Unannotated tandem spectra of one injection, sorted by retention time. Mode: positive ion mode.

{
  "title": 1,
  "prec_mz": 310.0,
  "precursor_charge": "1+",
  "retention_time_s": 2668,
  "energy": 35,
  "m_z": [167.0,174.9,177.0,180.0,201.9,202.9,203.8,204.9,208.0,209.1,210.0,211.0,212.1,239.8,244.0,245.0,245.9,246.9,247.9,265.9,266.9,267.8,268.8,279.1,280.9,281.9,282.9],
  "i": [2,6,18,2,12,3,30,4,10,9,5,6,3,4,32,20,77,19,3,4,8,67,6,3,11,100,14]
}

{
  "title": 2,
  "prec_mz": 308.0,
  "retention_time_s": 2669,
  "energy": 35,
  "m_z": [174.9,176.8,177.0,179.9,201.9,203.0,208.0,208.9,209.1,210.0,215.9,222.9,244.0,245.0,245.9,246.1,265.9,266.9,279.9,280.9,282.0],
  "i": [11,7,7,6,33,3,9,10,10,3,4,2,100,26,3,4,63,11,87,12,2]
}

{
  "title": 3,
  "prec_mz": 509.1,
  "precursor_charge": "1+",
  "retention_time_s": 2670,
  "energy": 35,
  "m_z": [284.9,286.0,287.0,288.0,289.0,302.7,303.7,304.7],
  "i": [40,14,100,11,13,3,2,7]
}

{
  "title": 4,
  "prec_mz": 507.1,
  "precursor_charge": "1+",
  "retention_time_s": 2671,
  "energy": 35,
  "m_z": [284.9,286.0,286.9,302.7,304.6,304.8],
  "i": [100,11,52,9,4,5]
}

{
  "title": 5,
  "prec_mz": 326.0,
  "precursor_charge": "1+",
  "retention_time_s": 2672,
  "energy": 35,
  "m_z": [268.1,285.0,286.0,302.7],
  "i": [3,100,12,7]
}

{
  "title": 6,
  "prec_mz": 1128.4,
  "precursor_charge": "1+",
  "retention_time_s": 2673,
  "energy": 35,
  "m_z": [502.7,750.7,750.9,796.9,810.4,866.5,896.6,997.4,1008.9,1044.2,1044.9,1062.4,1062.9,1066.6,1067.5,1068.5,1069.6,1070.6,1070.8,1075.0,1075.4,1092.3,1092.6,1098.6,1108.6,1109.4,1109.7,1110.7],
  "i": [3,3,4,5,4,4,3,8,3,3,10,5,5,4,18,100,17,5,4,11,3,5,6,4,35,5,8,3]
}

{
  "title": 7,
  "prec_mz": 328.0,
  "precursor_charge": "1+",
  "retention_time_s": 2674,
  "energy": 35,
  "m_z": [285.0,286.0,286.9,287.9,304.7],
  "i": [3,14,100,10,7]
}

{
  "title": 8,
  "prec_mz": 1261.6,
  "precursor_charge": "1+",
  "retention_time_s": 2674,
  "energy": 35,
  "m_z": [395.2,407.2,435.3,453.0,453.2,471.1,579.0,597.0,611.2,615.1,628.9,629.1,647.0,755.1,761.1,772.8,773.1,776.8,777.1,791.0,936.7,937.0,952.9,953.2,1022.9,1099.0,1115.0,1234.6],
  "i": [6,5,13,17,23,8,17,35,7,47,6,7,6,54,8,28,32,8,9,63,5,7,82,58,5,18,100,9]
}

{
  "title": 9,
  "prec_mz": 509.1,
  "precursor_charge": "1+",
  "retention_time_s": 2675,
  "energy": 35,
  "m_z": [284.9,286.0,286.9,287.9,288.9,302.8,304.8],
  "i": [39,15,100,9,13,3,7]
}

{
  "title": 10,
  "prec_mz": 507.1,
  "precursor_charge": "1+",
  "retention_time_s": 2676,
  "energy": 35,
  "m_z": [284.9,285.9,286.9,302.8,304.8],
  "i": [100,8,51,6,4]
}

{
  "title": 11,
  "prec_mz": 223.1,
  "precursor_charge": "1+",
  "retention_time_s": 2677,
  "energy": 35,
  "m_z": [125.4,125.9,126.9,139.0,145.9,146.2,151.0,155.0,155.7,160.0,166.9,167.9,179.7,180.0,180.2,180.9,182.0,183.0,187.0,188.0,192.0,195.9,197.0,205.9,206.9,207.9],
  "i": [4,100,5,3,3,2,3,7,3,2,4,5,3,10,6,61,28,2,63,11,7,72,9,41,12,2]
}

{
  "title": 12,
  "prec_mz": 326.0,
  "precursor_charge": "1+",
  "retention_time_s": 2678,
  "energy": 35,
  "m_z": [285.0,285.9,302.7],
  "i": [100,12,10]
}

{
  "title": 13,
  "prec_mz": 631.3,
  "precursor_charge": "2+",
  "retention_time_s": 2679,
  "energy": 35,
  "m_z": [290.1,299.0,308.7,308.9,322.9,371.0,379.8,380.0,380.9,386.9,388.9,395.9,458.9,461.7,461.9,467.9,468.8,477.0,549.9,557.9,596.9,599.2,614.9,777.0,791.0,953.0,953.8,954.0],
  "i": [8,9,4,5,4,3,6,6,7,23,3,14,4,6,8,22,14,100,74,56,4,5,9,18,14,31,4,3]
}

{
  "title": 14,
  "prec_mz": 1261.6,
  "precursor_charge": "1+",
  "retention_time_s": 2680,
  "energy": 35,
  "m_z": [435.1,435.3,453.0,453.3,579.0,579.3,596.9,597.1,611.2,615.0,755.1,756.0,761.0,772.5,772.8,773.0,777.1,790.9,922.9,936.8,952.9,1049.4,1098.8,1099.1,1115.0,1223.4,1231.7,1240.0],
  "i": [13,14,21,22,11,13,30,38,14,51,46,7,11,25,35,34,14,56,8,11,81,12,20,14,100,7,9,6]
}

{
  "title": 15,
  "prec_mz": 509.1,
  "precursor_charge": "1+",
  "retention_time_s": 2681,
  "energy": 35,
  "m_z": [285.0,285.9,286.9,287.9,288.9,302.8,304.8],
  "i": [44,16,100,8,11,3,8]
}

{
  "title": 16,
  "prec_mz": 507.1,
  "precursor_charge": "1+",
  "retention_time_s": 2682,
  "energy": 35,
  "m_z": [284.9,285.9,286.9,302.7,304.7],
  "i": [100,8,39,6,5]
}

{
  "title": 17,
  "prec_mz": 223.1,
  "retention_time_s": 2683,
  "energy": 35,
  "m_z": [125.9,126.9,138.9,146.1,147.1,150.8,155.0,164.9,167.0,167.9,178.9,180.0,180.3,180.9,181.9,187.0,187.7,188.0,191.9,196.0,197.0,206.0,207.0],
  "i": [100,12,3,2,3,2,5,3,5,3,2,7,5,56,17,82,3,9,7,82,8,43,11]
}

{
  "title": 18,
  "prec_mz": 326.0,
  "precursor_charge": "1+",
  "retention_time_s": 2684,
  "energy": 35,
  "m_z": [285.0,285.9,302.7],
  "i": [100,10,9]
}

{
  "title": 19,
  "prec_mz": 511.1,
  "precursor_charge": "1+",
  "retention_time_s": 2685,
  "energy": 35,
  "m_z": [285.0,285.9,286.9,287.9,288.9,289.9,304.7,306.8],
  "i": [21,7,100,19,27,3,7,2]
}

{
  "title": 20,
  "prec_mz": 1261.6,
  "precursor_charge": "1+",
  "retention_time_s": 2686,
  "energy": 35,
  "m_z": [435.1,435.4,453.2,470.9,471.1,579.0,579.2,596.7,597.0,614.4,615.0,754.9,755.1,761.2,772.9,773.1,775.4,776.4,776.9,777.3,790.9,937.0,952.7,953.0,1098.7,1099.0,1115.0,1242.2],
  "i": [17,14,39,14,19,22,20,48,72,16,68,88,92,25,84,60,56,50,24,16,89,17,78,88,40,34,100,14]
}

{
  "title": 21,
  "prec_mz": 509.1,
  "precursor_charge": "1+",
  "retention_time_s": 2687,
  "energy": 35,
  "m_z": [285.0,286.0,287.0,287.9,288.9,302.8,304.7],
  "i": [42,14,100,9,12,3,6]
}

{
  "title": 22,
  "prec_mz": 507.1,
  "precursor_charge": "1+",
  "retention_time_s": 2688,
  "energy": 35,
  "m_z": [284.9,286.0,286.9,302.8,304.7],
  "i": [100,11,51,6,5]
}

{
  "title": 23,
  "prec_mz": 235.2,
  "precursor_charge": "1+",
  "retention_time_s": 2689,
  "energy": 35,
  "m_z": [86.0,87.0],
  "i": [100,7]
}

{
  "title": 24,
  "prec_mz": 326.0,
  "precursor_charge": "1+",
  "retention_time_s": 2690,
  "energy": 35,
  "m_z": [268.1,285.0,285.9,302.8],
  "i": [2,100,12,9]
}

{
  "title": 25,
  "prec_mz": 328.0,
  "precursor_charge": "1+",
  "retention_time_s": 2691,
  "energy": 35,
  "m_z": [285.0,285.9,286.9,287.9,304.8],
  "i": [4,16,100,10,9]
}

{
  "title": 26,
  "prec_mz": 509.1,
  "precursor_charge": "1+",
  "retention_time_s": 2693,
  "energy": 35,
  "m_z": [285.0,286.0,286.9,287.9,288.9,302.7,304.7],
  "i": [50,19,100,10,13,4,9]
}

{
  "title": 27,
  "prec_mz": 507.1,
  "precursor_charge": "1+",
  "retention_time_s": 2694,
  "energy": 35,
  "m_z": [284.9,285.9,286.9,302.8,304.8],
  "i": [100,11,59,9,4]
}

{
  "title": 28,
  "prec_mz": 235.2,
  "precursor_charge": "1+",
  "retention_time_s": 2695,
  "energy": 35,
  "m_z": [85.9,86.9],
  "i": [100,5]
}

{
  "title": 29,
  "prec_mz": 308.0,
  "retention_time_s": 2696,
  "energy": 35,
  "m_z": [174.9,177.0,180.0,201.9,202.7,202.9,208.0,209.0,216.0,222.7,237.9,244.0,245.0,246.0,265.8,266.7,266.9,280.0,280.9,282.0],
  "i": [10,10,5,32,2,3,12,12,4,2,5,92,24,3,52,6,5,100,11,2]
}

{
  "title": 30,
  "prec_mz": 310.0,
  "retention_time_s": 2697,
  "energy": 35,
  "m_z": [174.9,176.9,179.9,201.9,202.9,203.9,204.9,207.8,208.0,209.0,210.0,210.7,210.9,224.9,239.9,243.9,245.0,246.0,247.0,265.7,266.8,267.8,268.9,279.9,280.9,281.1,281.9,282.9],
  "i": [6,18,3,10,4,23,3,4,5,10,4,3,7,3,4,29,21,61,21,2,8,53,6,3,11,11,100,13]
}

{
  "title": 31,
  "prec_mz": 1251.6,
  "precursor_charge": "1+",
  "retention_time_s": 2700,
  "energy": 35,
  "m_z": [423.2,581.0,581.3,598.9,599.2,616.8,617.2,762.6,780.8,992.4,1059.5,1074.9,1089.4,1104.5,1104.8,1105.1,1148.4,1166.8,1190.4,1190.6,1192.3,1201.7,1205.2,1206.8,1223.8,1228.6,1230.7,1231.0],
  "i": [49,37,42,55,93,39,43,29,26,46,27,28,22,44,63,63,25,26,34,26,43,25,23,38,100,29,59,65]
}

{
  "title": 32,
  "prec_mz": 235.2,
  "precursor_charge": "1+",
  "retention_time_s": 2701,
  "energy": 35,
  "m_z": [86.0,87.0],
  "i": [100,6]
}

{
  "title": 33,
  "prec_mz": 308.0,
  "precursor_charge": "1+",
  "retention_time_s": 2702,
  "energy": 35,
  "m_z": [174.8,176.9,177.1,179.9,180.1,201.9,203.0,203.8,208.0,209.0,209.7,216.0,216.1,223.0,237.9,239.8,244.0,245.0,246.0,265.9,266.8,279.9,280.9,281.9],
  "i": [11,7,8,4,5,43,5,3,9,12,2,3,3,3,6,3,96,31,6,68,8,100,13,6]
}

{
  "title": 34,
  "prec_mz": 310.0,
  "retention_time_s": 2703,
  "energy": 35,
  "m_z": [174.8,175.0,176.9,180.0,201.9,203.0,203.9,204.8,207.9,209.0,210.0,211.0,225.0,239.9,244.0,245.0,246.0,246.9,265.9,267.0,267.9,268.8,280.8,281.0,281.9,282.9,291.1,302.1],
  "i": [5,4,18,4,14,4,25,3,5,10,6,3,4,5,31,26,83,16,5,8,66,10,11,11,100,9,2,3]
}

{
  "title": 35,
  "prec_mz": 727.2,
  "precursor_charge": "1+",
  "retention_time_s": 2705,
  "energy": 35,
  "m_z": [232.9,303.0,327.0,328.9,329.1,345.0,347.0,365.0,369.0,382.7,383.6,383.9,514.9,520.9,532.8,533.0,533.2,544.6,545.7,546.0,550.8,551.1,690.9,707.0,707.9,708.2,708.4,709.0],
  "i": [9,41,55,16,19,31,52,49,14,100,12,11,51,52,21,21,18,69,17,16,17,12,10,10,9,14,11,11]
}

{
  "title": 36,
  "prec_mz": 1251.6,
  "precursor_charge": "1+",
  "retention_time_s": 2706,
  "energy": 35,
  "m_z": [423.2,441.1,581.2,599.1,604.9,616.5,617.0,635.1,762.7,766.9,781.1,894.7,973.5,1018.8,1038.4,1104.2,1104.5,1105.1,1117.3,1138.4,1157.9,1185.9,1201.5,1208.7,1226.7,1231.8,1232.1,1232.3],
  "i": [35,27,30,48,14,22,42,14,13,11,12,16,14,12,12,11,22,100,12,13,14,20,16,17,14,29,21,13]
}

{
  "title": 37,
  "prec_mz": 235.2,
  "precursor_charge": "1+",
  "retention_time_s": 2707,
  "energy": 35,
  "m_z": [85.9,86.9],
  "i": [100,7]
}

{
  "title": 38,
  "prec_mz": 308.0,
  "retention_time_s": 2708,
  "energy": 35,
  "m_z": [174.9,177.0,180.0,201.9,202.9,207.9,209.0,215.8,215.9,216.1,223.0,237.7,244.0,245.0,246.0,265.9,266.8,279.9,280.9,281.7],
  "i": [13,6,4,31,4,7,10,3,3,3,3,4,84,23,5,56,9,100,10,4]
}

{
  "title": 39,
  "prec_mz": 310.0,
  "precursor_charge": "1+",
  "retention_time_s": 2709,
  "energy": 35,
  "m_z": [174.7,174.9,176.9,180.0,181.9,201.9,202.9,203.9,204.9,208.0,209.0,210.1,211.0,224.9,239.8,244.0,245.0,245.9,246.9,265.9,266.8,267.9,268.8,278.9,280.9,281.9,282.9],
  "i": [4,5,17,4,3,11,9,25,3,6,11,9,4,4,4,30,25,70,15,3,8,70,9,2,13,100,12]
}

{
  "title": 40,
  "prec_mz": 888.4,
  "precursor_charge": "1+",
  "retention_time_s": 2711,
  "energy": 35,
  "m_z": [428.4,429.4,446.2,447.3,464.2,465.1,622.2,640.2,649.9,650.2,694.2,695.2,712.1,713.2,791.9,829.3,829.4,829.8,830.2,830.5,842.0,860.3,861.8,869.3,870.2,870.8,871.2,871.4],
  "i": [20,7,36,7,100,20,12,7,3,5,11,6,57,16,3,3,4,6,3,4,4,4,3,3,32,4,11,8]
}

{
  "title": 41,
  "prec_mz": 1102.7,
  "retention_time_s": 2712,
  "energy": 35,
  "m_z": [339.2,485.2,486.1,486.4,607.2,647.2,648.1,665.2,666.2,667.2,834.1,856.0,892.3,893.4,975.8,1025.9,1026.8,1027.6,1029.5,1043.3,1044.2,1044.5,1049.0,1064.2,1076.9,1083.5,1084.3,1084.6],
  "i": [5,10,10,10,10,21,7,100,41,7,6,8,12,9,6,7,12,5,9,31,23,12,9,5,8,27,14,13]
}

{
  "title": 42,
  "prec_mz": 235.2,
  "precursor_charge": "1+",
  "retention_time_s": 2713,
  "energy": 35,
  "m_z": [85.9,86.9],
  "i": [100,4]
}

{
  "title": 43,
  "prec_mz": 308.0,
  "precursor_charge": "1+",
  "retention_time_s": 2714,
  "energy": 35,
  "m_z": [174.9,177.0,179.9,201.9,202.9,208.0,209.0,210.0,215.8,222.8,237.8,239.9,244.0,244.9,245.9,265.9,266.9,279.9,280.9],
  "i": [13,10,6,39,6,11,9,2,2,3,4,2,100,29,3,70,8,97,13]
}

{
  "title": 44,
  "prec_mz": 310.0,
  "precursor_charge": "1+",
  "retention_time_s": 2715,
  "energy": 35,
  "m_z": [174.9,176.0,177.0,177.8,201.9,202.9,203.9,208.0,208.8,209.1,210.1,211.0,239.8,240.0,244.0,245.0,246.0,247.0,247.9,253.1,265.9,266.9,267.8,268.9,280.0,280.8,281.9,282.9],
  "i": [6,3,19,2,15,5,30,7,5,7,7,7,4,4,39,32,93,18,2,3,4,12,81,10,2,14,100,11]
}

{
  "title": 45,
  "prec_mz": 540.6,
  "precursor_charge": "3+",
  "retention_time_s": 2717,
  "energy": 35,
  "m_z": [456.0,481.9,482.2,491.2,492.2,497.7,498.0,498.3,509.4,509.7,509.9,510.4,522.9,525.0,525.3,525.6,525.9,582.7,583.1,626.1,679.9,680.2,736.4,736.8,737.2,737.8,738.2,738.4],
  "i": [3,2,2,27,2,5,6,3,9,8,7,2,2,2,7,8,4,3,3,3,4,3,100,79,37,10,2,2]
}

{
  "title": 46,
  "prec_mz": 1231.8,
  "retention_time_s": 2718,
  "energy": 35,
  "m_z": [1014.8,1015.0,1026.4,1027.0,1035.1,1049.2,1049.5,1050.1,1066.3,1076.4,1085.7,1087.3,1093.5,1094.6,1095.0,1114.2,1115.5,1135.1,1138.3,1138.6,1139.0,1147.8,1159.3,1181.3,1206.6,1209.9,1213.4,1214.4],
  "i": [45,40,84,52,42,50,52,60,41,37,52,42,40,38,45,48,41,40,36,45,60,37,46,51,37,100,75,44]
}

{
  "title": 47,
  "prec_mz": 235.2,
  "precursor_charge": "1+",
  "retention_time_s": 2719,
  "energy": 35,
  "m_z": [85.9,87.0,215.0],
  "i": [100,6,2]
}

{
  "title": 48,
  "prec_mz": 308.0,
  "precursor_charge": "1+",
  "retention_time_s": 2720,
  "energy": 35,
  "m_z": [174.9,176.9,179.9,201.9,202.9,207.6,207.9,209.0,216.0,222.8,223.0,237.7,244.0,245.0,245.9,265.9,266.8,279.9,280.9],
  "i": [16,12,6,31,2,3,11,13,3,2,2,5,100,27,3,64,10,98,12]
}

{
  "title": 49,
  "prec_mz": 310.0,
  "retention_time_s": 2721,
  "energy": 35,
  "m_z": [174.8,175.8,176.9,180.0,201.9,202.9,203.9,204.8,208.0,209.0,210.0,210.9,218.0,224.8,239.9,244.0,245.0,246.0,246.9,266.8,267.8,268.7,268.9,279.3,280.9,281.9,282.9,290.9],
  "i": [7,3,14,5,15,5,20,3,8,7,7,4,3,4,5,38,21,65,19,8,72,5,6,3,11,100,12,2]
}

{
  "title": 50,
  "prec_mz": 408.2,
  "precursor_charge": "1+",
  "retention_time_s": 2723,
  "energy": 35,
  "m_z": [147.0,165.0,193.0,210.9,228.9,229.9],
  "i": [4,4,3,30,100,5]
}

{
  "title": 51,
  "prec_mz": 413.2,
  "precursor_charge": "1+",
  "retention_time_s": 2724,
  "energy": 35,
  "m_z": [184.9,251.1,252.0,369.1,395.1],
  "i": [2,100,15,3,2]
}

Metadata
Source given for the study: Lotus japonicus
Acquired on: LTQ-FT (Thermo Fisher Scientific)
This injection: tissue: leaf; organism: Lotus japonicus; ecotype: B-129
Dataset: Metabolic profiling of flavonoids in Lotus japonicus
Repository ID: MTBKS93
